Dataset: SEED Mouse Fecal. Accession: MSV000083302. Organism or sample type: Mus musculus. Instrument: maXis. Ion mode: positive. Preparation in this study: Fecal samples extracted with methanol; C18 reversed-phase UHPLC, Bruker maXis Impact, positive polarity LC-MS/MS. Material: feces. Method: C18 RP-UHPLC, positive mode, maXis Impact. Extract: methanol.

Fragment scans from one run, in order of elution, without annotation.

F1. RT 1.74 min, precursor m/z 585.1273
136.059 (4), 203.001 (28), 217.083 (4), 221.011 (67), 222.013 (11), 239.021 (100), 240.026 (15), 243.016 (4), 257.034 (77), 258.037 (8), 275.044 (6), 367.049 (8), 385.061 (22), 386.057 (8), 403.069 (75), 404.072 (19), 421.080 (18), 422.081 (5)

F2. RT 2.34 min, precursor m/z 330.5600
84.080 (6), 130.085 (5), 144.043 (7), 162.054 (100), 163.058 (10), 174.021 (4), 190.049 (5), 192.034 (4), 202.017 (17), 208.060 (6), 218.012 (4), 220.027 (7), 236.023 (4), 238.038 (7), 246.007 (21), 264.018 (23), 268.190 (6), 282.028 (20)

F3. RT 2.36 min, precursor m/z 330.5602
84.082 (3), 144.044 (6), 162.054 (100), 163.057 (8), 184.006 (4), 190.047 (3), 192.034 (3), 202.017 (14), 206.011 (3), 208.060 (3), 220.028 (10), 236.026 (4), 238.038 (9), 246.007 (18), 256.047 (3), 264.018 (20), 268.189 (3), 282.029 (14)

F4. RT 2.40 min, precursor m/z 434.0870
110.072 (3), 129.100 (4), 130.086 (3), 132.102 (3), 158.095 (5), 162.054 (26), 163.057 (5), 185.092 (3), 190.051 (4), 208.060 (6), 225.074 (5), 227.088 (11), 230.042 (100), 231.045 (8), 231.112 (3), 246.008 (7), 264.018 (6), 282.027 (7)

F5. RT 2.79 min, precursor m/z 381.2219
84.081 (4), 86.096 (11), 110.071 (8), 128.049 (5), 129.102 (6), 130.086 (5), 136.074 (5), 146.059 (100), 147.062 (7), 147.113 (5), 155.080 (4), 192.064 (52), 193.067 (4), 201.122 (4), 223.153 (3), 234.145 (3), 248.157 (2), 270.108 (3)

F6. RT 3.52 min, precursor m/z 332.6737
103.053 (15), 107.048 (7), 120.080 (35), 130.064 (5), 131.048 (8), 156.079 (8), 181.087 (4), 195.103 (6), 196.109 (6), 198.126 (4), 208.110 (3), 210.126 (100), 211.129 (16), 225.136 (10), 227.152 (4), 236.105 (5), 253.131 (5), 310.154 (6)

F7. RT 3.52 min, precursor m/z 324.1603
103.054 (23), 107.047 (9), 120.080 (39), 121.082 (6), 130.064 (9), 131.048 (7), 144.080 (6), 156.080 (18), 163.036 (9), 181.087 (9), 195.102 (6), 196.110 (10), 210.126 (100), 211.129 (11), 236.107 (6), 253.130 (7), 289.191 (6), 310.152 (10)

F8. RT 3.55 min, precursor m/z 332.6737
103.053 (22), 107.048 (9), 120.080 (46), 121.082 (6), 130.064 (4), 131.048 (9), 156.079 (8), 181.086 (5), 195.102 (5), 196.109 (5), 198.125 (4), 208.112 (6), 210.126 (100), 211.129 (19), 225.137 (10), 236.105 (5), 253.132 (5), 310.153 (5)

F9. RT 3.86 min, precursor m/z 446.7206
72.080 (5), 137.058 (60), 138.061 (4), 179.068 (15), 249.156 (2), 250.141 (100), 251.144 (15), 267.167 (63), 268.171 (9)

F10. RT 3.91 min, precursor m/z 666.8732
120.079 (71), 147.111 (14), 173.090 (15), 191.115 (100), 192.119 (17), 201.085 (20), 214.116 (10), 219.110 (85), 220.114 (12), 228.132 (11), 258.105 (12), 290.148 (19), 327.200 (12), 329.142 (25), 347.225 (17), 419.187 (9), 460.308 (12), 574.349 (23)

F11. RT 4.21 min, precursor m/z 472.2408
124.074 (3), 168.064 (7), 180.100 (100), 181.104 (12), 303.167 (16), 304.170 (3), 346.130 (3), 347.157 (16), 348.160 (5), 469.306 (2)

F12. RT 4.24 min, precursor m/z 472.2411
124.075 (4), 168.064 (7), 180.100 (100), 181.103 (11), 303.167 (14), 304.170 (3), 347.157 (22), 348.161 (5)

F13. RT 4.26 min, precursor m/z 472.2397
124.075 (4), 168.063 (7), 180.100 (100), 181.103 (13), 303.166 (12), 304.171 (3), 345.141 (2), 347.156 (17), 348.160 (4)

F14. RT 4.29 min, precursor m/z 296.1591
96.079 (10), 110.059 (38), 124.074 (87), 125.082 (40), 126.089 (17), 136.074 (37), 164.069 (45), 180.098 (13), 211.120 (71), 212.126 (19), 225.136 (38), 226.139 (13), 269.126 (21), 270.131 (21), 271.140 (26), 283.141 (27), 285.155 (100), 286.159 (27)

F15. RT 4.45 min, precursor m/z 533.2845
85.028 (23), 121.101 (9), 126.020 (42), 144.099 (19), 145.098 (10), 147.114 (10), 157.099 (9), 180.100 (12), 201.162 (11), 211.145 (16), 229.157 (10), 247.165 (32), 372.181 (12), 406.146 (39), 407.285 (13), 408.270 (72), 409.274 (13), 533.283 (100)

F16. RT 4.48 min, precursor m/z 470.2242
123.041 (3), 139.048 (5), 180.099 (3), 303.047 (19), 304.048 (3), 317.148 (3), 327.131 (3), 328.113 (5), 344.142 (4), 345.141 (100), 346.143 (18), 347.148 (3), 467.272 (6), 468.303 (5)

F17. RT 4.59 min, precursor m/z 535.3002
126.020 (27), 142.937 (16), 148.002 (67), 213.162 (17), 227.141 (16), 249.182 (14), 337.250 (54), 338.252 (13), 395.250 (22), 410.287 (38), 413.261 (34), 462.264 (100), 463.269 (28), 480.276 (13), 484.242 (40), 502.252 (22), 520.260 (14), 535.300 (71)

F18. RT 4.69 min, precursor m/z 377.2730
107.084 (29), 121.099 (40), 133.099 (42), 145.099 (41), 147.078 (31), 147.115 (26), 159.115 (39), 169.099 (26), 171.114 (45), 173.130 (28), 201.089 (26), 225.161 (26), 233.151 (28), 243.170 (27), 271.165 (28), 341.244 (100), 342.241 (91), 359.263 (69)

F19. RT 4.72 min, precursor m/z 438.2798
85.027 (32), 121.099 (12), 123.042 (79), 144.102 (19), 145.101 (12), 163.073 (19), 166.084 (12), 180.098 (13), 183.115 (12), 231.111 (14), 249.180 (22), 253.189 (13), 277.176 (67), 311.135 (100), 312.139 (21), 379.203 (13), 381.309 (20), 438.282 (65)

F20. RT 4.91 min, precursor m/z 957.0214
169.130 (3), 184.104 (4), 204.094 (16), 212.100 (17), 276.130 (5), 284.119 (12), 301.147 (100), 302.150 (13), 355.259 (4), 389.213 (7), 412.178 (3), 430.188 (7), 439.250 (4), 526.280 (6), 739.390 (5), 826.422 (5), 827.423 (4), 874.467 (5)

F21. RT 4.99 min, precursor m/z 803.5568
323.233 (7), 341.243 (100), 342.246 (24), 343.250 (3), 353.243 (3), 355.259 (8), 356.262 (2), 359.253 (44), 360.257 (12), 373.269 (6), 377.264 (3)

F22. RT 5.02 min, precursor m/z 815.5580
245.151 (9), 271.167 (13), 307.239 (5), 335.233 (25), 336.235 (7), 337.247 (8), 353.244 (100), 354.247 (21), 355.258 (52), 356.261 (12), 371.255 (47), 372.257 (12), 373.270 (39), 374.273 (10), 389.264 (46), 390.268 (15), 407.274 (21), 408.276 (5)

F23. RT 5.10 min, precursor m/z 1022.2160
159.115 (3), 337.249 (8), 338.252 (2), 355.259 (68), 356.263 (18), 357.266 (3), 373.270 (100), 374.273 (26), 375.276 (4), 391.280 (70), 392.283 (19), 393.286 (3), 817.573 (6), 818.577 (3)

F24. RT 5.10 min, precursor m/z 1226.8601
337.249 (5), 355.259 (52), 356.262 (14), 373.270 (100), 374.273 (26), 375.276 (3), 391.280 (75), 392.283 (19), 393.286 (3), 817.573 (14), 818.576 (7)

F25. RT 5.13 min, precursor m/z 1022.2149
159.117 (5), 177.052 (6), 180.100 (6), 271.142 (4), 337.248 (11), 355.259 (78), 356.263 (27), 357.271 (5), 373.269 (100), 374.271 (28), 375.274 (4), 391.281 (81), 392.285 (19), 393.291 (5), 399.322 (6), 617.229 (3), 617.286 (6), 976.393 (3)

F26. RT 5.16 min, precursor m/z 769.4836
81.070 (4), 95.085 (10), 109.100 (7), 123.114 (7), 137.131 (12), 151.146 (7), 173.131 (6), 181.120 (4), 191.141 (5), 195.136 (4), 209.152 (9), 223.167 (6), 261.217 (6), 279.228 (100), 280.231 (23), 353.243 (5), 355.259 (13), 373.268 (5)

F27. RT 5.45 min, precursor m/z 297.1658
110.058 (17), 120.079 (10), 124.072 (15), 125.081 (21), 126.089 (25), 131.071 (71), 132.078 (11), 136.073 (12), 138.089 (9), 140.076 (8), 154.073 (42), 164.068 (16), 166.083 (100), 167.086 (8), 179.091 (11), 180.099 (65), 271.139 (15), 285.156 (8)

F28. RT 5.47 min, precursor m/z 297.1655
106.064 (10), 108.079 (10), 110.058 (11), 120.079 (10), 124.072 (13), 125.081 (16), 126.089 (22), 131.071 (49), 136.072 (9), 138.088 (11), 154.073 (27), 164.067 (13), 166.083 (100), 167.088 (9), 168.098 (10), 180.099 (82), 181.101 (12), 271.140 (12)

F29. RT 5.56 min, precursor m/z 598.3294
146.057 (6), 162.052 (100), 163.056 (12), 180.099 (12), 190.047 (45), 191.050 (4), 208.057 (59), 209.062 (6), 303.165 (2), 337.246 (2), 355.257 (5)

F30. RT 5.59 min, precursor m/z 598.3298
137.095 (3), 146.056 (4), 162.052 (100), 163.054 (10), 180.098 (25), 181.079 (3), 181.104 (3), 190.047 (45), 191.050 (6), 208.057 (55), 209.060 (5), 241.150 (3), 303.162 (5), 355.257 (7), 555.257 (12), 556.262 (4), 573.269 (4), 595.352 (2)

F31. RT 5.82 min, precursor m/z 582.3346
128.047 (4), 146.058 (100), 147.061 (9), 174.052 (52), 175.055 (6), 192.062 (57), 193.065 (7), 337.245 (3), 355.258 (7), 356.261 (3)

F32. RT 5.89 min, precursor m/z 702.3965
116.069 (4), 123.039 (3), 181.081 (3), 211.091 (3), 229.151 (5), 255.116 (3), 287.170 (12), 288.176 (3), 315.166 (4), 333.175 (100), 334.179 (25), 335.179 (3), 446.257 (4), 447.259 (3), 474.254 (7), 475.259 (4), 587.324 (5), 588.344 (3)

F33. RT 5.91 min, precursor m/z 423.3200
93.070 (8), 95.084 (8), 105.068 (9), 107.083 (8), 119.083 (7), 123.079 (8), 133.099 (19), 140.032 (10), 145.099 (7), 149.093 (100), 151.073 (11), 159.114 (10), 161.128 (10), 179.065 (7), 189.123 (21), 190.126 (9), 191.102 (9), 285.236 (10)

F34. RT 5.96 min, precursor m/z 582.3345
128.049 (3), 146.058 (100), 147.060 (10), 147.116 (2), 162.053 (5), 174.052 (52), 175.055 (6), 190.047 (2), 192.062 (54), 193.066 (6), 208.057 (2), 337.248 (3), 355.259 (7)

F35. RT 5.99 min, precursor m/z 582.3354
123.041 (4), 123.076 (4), 146.057 (100), 147.060 (14), 149.130 (4), 162.052 (11), 174.052 (41), 175.055 (7), 175.146 (3), 192.062 (57), 193.071 (5), 208.057 (5), 209.081 (4), 267.117 (4), 281.123 (11), 299.132 (12), 337.251 (3), 355.258 (9)

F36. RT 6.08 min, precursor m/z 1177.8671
339.263 (6), 357.274 (100), 358.277 (26), 359.280 (3), 375.284 (17), 376.287 (5), 767.570 (3), 785.580 (12), 786.584 (7)

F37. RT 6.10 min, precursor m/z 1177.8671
339.263 (7), 357.273 (100), 358.277 (26), 359.280 (3), 375.283 (16), 376.287 (4), 767.569 (2), 785.580 (11), 786.583 (6)

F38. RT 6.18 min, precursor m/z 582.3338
128.046 (5), 146.057 (100), 147.060 (11), 159.114 (3), 174.051 (65), 175.055 (8), 192.062 (81), 193.065 (11), 213.160 (2), 227.137 (2), 245.150 (4), 247.165 (2), 319.236 (2), 337.248 (2), 355.258 (62), 356.261 (19), 357.263 (2)

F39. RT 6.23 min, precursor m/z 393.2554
81.071 (6), 105.067 (4), 122.101 (5), 123.076 (4), 127.074 (5), 135.114 (4), 137.092 (4), 145.098 (5), 149.023 (3), 159.114 (5), 165.090 (4), 177.053 (4), 271.202 (4), 333.161 (4), 335.215 (5), 391.205 (5), 391.237 (10), 393.254 (100)

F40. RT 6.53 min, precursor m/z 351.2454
81.070 (11), 95.084 (11), 105.068 (12), 107.084 (19), 109.098 (11), 119.084 (11), 121.100 (9), 123.041 (88), 124.047 (9), 135.115 (9), 137.057 (9), 163.147 (9), 243.208 (12), 293.133 (12), 333.237 (13), 349.193 (9), 349.224 (16), 351.244 (100)

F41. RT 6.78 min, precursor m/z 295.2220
79.054 (23), 81.069 (29), 91.052 (23), 93.069 (47), 95.084 (34), 105.069 (35), 107.083 (38), 109.099 (22), 119.084 (29), 133.098 (31), 135.115 (29), 151.109 (100), 153.124 (28), 161.129 (25), 163.109 (27), 165.124 (22), 179.140 (37), 277.208 (27)

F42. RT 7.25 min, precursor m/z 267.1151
121.100 (5), 188.082 (7), 194.083 (27), 195.089 (11), 196.095 (6), 201.088 (29), 202.096 (41), 203.103 (8), 207.089 (5), 208.095 (13), 209.103 (100), 210.108 (13), 215.086 (7), 216.110 (35), 218.108 (26), 228.114 (4), 230.108 (13), 239.113 (45)

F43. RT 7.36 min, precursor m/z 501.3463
121.062 (5), 123.038 (16), 123.079 (13), 137.054 (5), 179.066 (9), 179.103 (5), 181.081 (7), 195.097 (10), 197.074 (7), 209.073 (7), 211.094 (5), 223.089 (7), 237.105 (6), 251.130 (5), 255.121 (7), 499.328 (6), 499.365 (6), 501.348 (100)

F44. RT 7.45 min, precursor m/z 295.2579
67.054 (3), 79.053 (3), 81.069 (8), 93.068 (5), 95.084 (14), 97.026 (3), 107.083 (4), 109.062 (3), 109.099 (5), 121.099 (3), 123.077 (2), 131.084 (3), 135.113 (3), 195.135 (2), 197.150 (4), 211.165 (12), 225.181 (5), 295.258 (100)

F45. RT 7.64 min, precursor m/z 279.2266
67.054 (29), 79.053 (20), 81.069 (76), 91.053 (7), 93.069 (21), 95.084 (100), 96.087 (9), 105.069 (9), 107.082 (15), 109.099 (50), 119.083 (11), 121.099 (16), 123.115 (21), 131.083 (9), 133.098 (9), 135.114 (10), 137.129 (9), 149.129 (9)

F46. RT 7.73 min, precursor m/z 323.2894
95.083 (6), 97.029 (3), 111.079 (4), 119.983 (3), 121.060 (4), 123.081 (5), 123.115 (3), 137.055 (3), 149.128 (3), 193.077 (9), 221.115 (3), 225.181 (12), 233.111 (3), 235.127 (4), 239.192 (7), 305.133 (3), 321.160 (4), 323.289 (100)

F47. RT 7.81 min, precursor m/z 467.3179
95.084 (5), 123.038 (5), 130.061 (5), 137.053 (4), 142.061 (6), 144.084 (4), 146.056 (26), 159.089 (31), 170.056 (4), 179.101 (5), 181.080 (5), 188.067 (100), 189.070 (10), 193.078 (5), 205.092 (13), 237.104 (6), 265.099 (4), 267.118 (4)

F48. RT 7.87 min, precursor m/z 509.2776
109.099 (4), 123.038 (9), 137.095 (5), 149.128 (4), 153.046 (4), 181.080 (13), 193.079 (5), 209.075 (7), 221.106 (4), 235.125 (7), 237.106 (6), 251.122 (7), 253.139 (4), 265.138 (3), 267.117 (6), 507.252 (5), 507.326 (5), 509.279 (100)

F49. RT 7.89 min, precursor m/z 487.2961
95.084 (20), 109.098 (16), 121.097 (16), 123.040 (30), 123.078 (10), 123.116 (11), 139.070 (10), 159.110 (10), 165.049 (9), 181.082 (9), 193.081 (9), 197.077 (100), 209.075 (16), 223.087 (13), 255.115 (14), 401.324 (13), 431.342 (10), 485.231 (11)

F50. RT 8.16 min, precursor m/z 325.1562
109.099 (12), 121.097 (9), 123.039 (13), 123.080 (8), 124.048 (7), 125.092 (11), 135.114 (16), 137.092 (9), 179.103 (9), 181.080 (8), 195.095 (7), 209.077 (8), 219.100 (7), 223.165 (7), 225.182 (14), 265.099 (13), 267.113 (9), 323.286 (100)

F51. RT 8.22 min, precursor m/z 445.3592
121.099 (12), 123.040 (13), 149.092 (11), 165.088 (100), 166.091 (19), 177.087 (9), 181.080 (9), 191.102 (16), 195.064 (14), 195.094 (12), 197.075 (9), 205.118 (25), 209.076 (17), 223.090 (14), 237.106 (22), 251.125 (10), 255.113 (12), 427.346 (9)

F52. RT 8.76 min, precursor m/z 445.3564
121.059 (5), 121.099 (4), 123.038 (13), 123.079 (6), 137.130 (5), 177.086 (5), 179.064 (4), 181.080 (10), 183.060 (4), 197.074 (6), 221.108 (4), 223.086 (4), 255.116 (8), 283.114 (4), 389.291 (5), 443.215 (8), 443.339 (8), 445.356 (100)

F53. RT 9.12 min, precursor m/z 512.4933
123.040 (28), 123.114 (8), 137.053 (12), 179.065 (12), 181.082 (9), 195.094 (9), 197.075 (10), 209.073 (11), 221.110 (8), 228.230 (12), 256.259 (100), 257.262 (23), 267.111 (9), 274.272 (15), 283.258 (98), 284.262 (19), 311.288 (9), 512.491 (90)

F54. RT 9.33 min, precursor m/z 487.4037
123.039 (6), 123.079 (4), 137.053 (5), 139.071 (3), 165.088 (2), 179.063 (3), 181.078 (5), 193.080 (3), 195.096 (3), 197.074 (5), 209.076 (7), 211.091 (3), 223.089 (3), 269.133 (3), 297.126 (2), 485.264 (3), 485.383 (12), 487.403 (100)

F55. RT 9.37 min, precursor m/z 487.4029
95.085 (4), 123.039 (17), 123.077 (7), 137.054 (9), 165.050 (4), 181.078 (7), 195.096 (5), 197.074 (10), 209.071 (7), 211.090 (5), 223.093 (4), 237.109 (3), 255.119 (4), 277.174 (4), 283.107 (6), 485.261 (4), 485.385 (11), 487.402 (100)

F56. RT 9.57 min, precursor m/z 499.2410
121.059 (30), 123.040 (100), 123.076 (27), 137.054 (40), 177.084 (26), 179.065 (32), 179.101 (22), 181.079 (38), 193.080 (23), 195.096 (27), 197.073 (21), 209.074 (47), 223.090 (28), 237.104 (33), 255.113 (29), 293.130 (33), 369.179 (20), 497.262 (32)

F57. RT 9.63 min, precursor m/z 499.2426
109.097 (28), 123.039 (100), 137.055 (45), 177.083 (27), 179.063 (33), 179.101 (28), 181.080 (48), 193.077 (26), 195.096 (39), 197.074 (32), 209.073 (29), 221.112 (27), 235.124 (32), 237.106 (62), 251.121 (34), 255.117 (36), 295.146 (28), 499.243 (29)

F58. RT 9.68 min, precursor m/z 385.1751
121.059 (22), 123.038 (83), 123.077 (18), 137.055 (17), 138.062 (18), 165.050 (18), 179.064 (13), 179.098 (13), 181.078 (43), 183.058 (38), 193.077 (12), 195.098 (12), 197.075 (33), 223.090 (15), 237.103 (23), 255.114 (100), 295.145 (17), 385.173 (11)

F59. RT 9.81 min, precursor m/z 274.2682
88.072 (9), 97.061 (6), 102.090 (8), 106.085 (12), 123.076 (12), 123.113 (7), 133.097 (5), 254.242 (9), 256.253 (11), 272.144 (6), 274.268 (100)

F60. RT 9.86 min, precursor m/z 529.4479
123.038 (12), 123.077 (3), 137.054 (4), 139.073 (3), 181.080 (5), 193.079 (4), 197.074 (5), 209.074 (6), 211.090 (4), 223.089 (3), 237.105 (3), 251.121 (4), 255.114 (5), 267.115 (4), 527.238 (3), 527.383 (5), 527.432 (15), 529.448 (100)
